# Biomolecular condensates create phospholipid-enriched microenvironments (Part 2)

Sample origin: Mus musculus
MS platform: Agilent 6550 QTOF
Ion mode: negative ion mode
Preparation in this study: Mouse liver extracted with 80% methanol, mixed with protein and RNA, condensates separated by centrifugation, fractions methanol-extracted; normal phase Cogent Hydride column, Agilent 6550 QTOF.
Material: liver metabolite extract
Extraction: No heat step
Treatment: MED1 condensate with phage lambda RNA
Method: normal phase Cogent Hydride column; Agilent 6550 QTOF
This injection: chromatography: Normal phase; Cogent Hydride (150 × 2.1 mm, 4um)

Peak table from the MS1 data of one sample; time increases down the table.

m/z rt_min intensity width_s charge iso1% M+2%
352.858 2.66 2.0e4 5 - - -
227.202 2.66 1.9e4 6 - - -
249.581 2.66 1.9e4 4 - - -
212.980 2.66 1.8e4 5 - - -
88.004 2.68 2.9e4 46 - - -
334.062 2.68 2.2e4 34 - - -
127.016 2.68 2.1e4 9 - - -
272.000 2.68 1.6e4 4 - - -
210.975 2.70 4.3e4 8 - - -
151.061 2.70 3.6e4 9 - - -
463.188 2.70 3.2e4 21 - - -
165.039 2.73 2.4e4 17 - - -
234.995 2.76 2.7e4 45 - - -
481.131 2.76 2.0e4 14 - - -
238.018 2.76 1.8e4 9 - - -
187.999 2.76 1.8e4 17 - - -
491.003 2.76 1.6e4 12 - - -
673.199 2.78 1.7e4 6 - - -
113.025 2.80 1.8e4 10 - - -
126.905 2.80 1.7e4 14 - - -
470.025 2.80 1.7e4 12 - - -
71.014 2.81 2.3e4 16 - - -
437.013 2.81 2.0e4 15 - - -
280.994 2.81 1.5e4 8 - - -
267.008 2.83 1.7e4 16 - - -
140.985 2.85 1.6e4 9 - - -
275.952 2.86 3.9e4 19 - - -
385.002 2.86 1.8e4 29 - - -
455.010 2.86 1.5e4 10 - - -
146.988 2.88 1.7e4 18 - - -
189.058 2.90 3.4e4 15 - - -
279.001 2.91 3.8e4 20 - - -
208.935 2.91 1.9e4 9 - - -
243.063 2.93 1.8e4 8 - - -
357.097 2.94 2.3e4 12 - - -
185.011 2.96 3.4e4 39 - - -
125.001 2.96 1.7e4 9 - - -
262.993 2.98 2.7e4 34 - - -
417.005 3.00 1.9e4 10 - - -
254.999 3.00 1.9e4 5 - - -
387.020 3.01 2.0e4 12 - - -
473.028 3.03 3.8e4 44 - - -
287.993 3.03 2.9e4 16 - - -
238.985 3.03 2.0e4 24 - - -
192.912 3.03 2.0e4 10 - - -
423.007 3.03 1.7e4 22 - - -
290.007 3.04 3.4e4 14 - - -
115.944 3.04 2.4e4 13 - - -
186.046 3.04 2.1e4 8 - - -
127.002 3.04 2.0e4 25 - - -
269.986 3.06 2.6e4 13 - - -
331.015 3.06 1.9e4 6 - - -
320.992 3.06 1.8e4 21 - - -
255.002 3.09 1.8e4 6 - - -
196.905 3.11 3.0e4 38 - - -
370.062 3.11 1.9e4 5 - - -
468.994 3.14 2.9e4 53 - - -
260.023 3.16 2.2e4 15 - - -
149.046 3.23 2.8e4 14 - - -
369.007 3.23 2.4e4 150 - - -
223.026 3.26 2.7e4 8 - - -
301.006 3.28 3.7e4 15 - - -
622.132 3.28 2.0e4 34 - - -
290.017 3.31 3.0e4 24 - - -
174.953 3.33 2.0e4 8 - - -
311.902 3.46 3.3e4 32 - - -
158.106 3.51 3.2e4 41 - - -
283.264 3.51 3.2e4 34 - - -
337.078 3.51 2.7e4 8 - - -
332.676 3.51 2.3e4 20 - - -
246.941 3.51 2.3e4 10 - - -
143.083 3.52 2.3e4 24 - - -
312.901 3.56 2.9e4 26 - - -
123.545 3.56 2.1e4 10 - - -
215.068 3.56 2.1e4 10 - - -
343.082 3.59 3.7e4 14 - - -
335.049 3.64 4.4e4 22 - - -
303.035 3.64 4.1e4 10 - - -
151.013 3.64 2.4e4 6 - - -
255.233 3.67 3.4e4 38 - - -
190.036 3.71 4.0e4 221 - - -
347.004 3.79 3.4e4 200 - - -
447.137 3.87 3.9e4 12 - - -
262.972 3.97 3.1e4 33 - - -
118.991 3.99 4.4e4 14 - - -
283.104 4.00 3.9e4 13 - - -
154.949 4.00 3.3e4 82 - - -
103.004 4.00 2.9e4 16 - - -
152.996 4.04 4.4e4 21 - - -
239.023 4.05 3.8e4 54 - - -
401.076 4.07 2.9e4 10 - - -
239.078 4.09 3.7e4 28 - - -
87.009 4.09 3.5e4 27 - - -
463.188 4.10 3.8e4 57 - - -
118.982 4.14 4.1e4 14 - - -
226.996 4.22 2.5e4 8 - - -
192.991 4.25 2.6e4 12 - - -
118.991 4.33 4.4e4 112 - - -
383.101 4.42 3.4e4 17 - - -
226.996 4.43 2.6e4 6 - - -
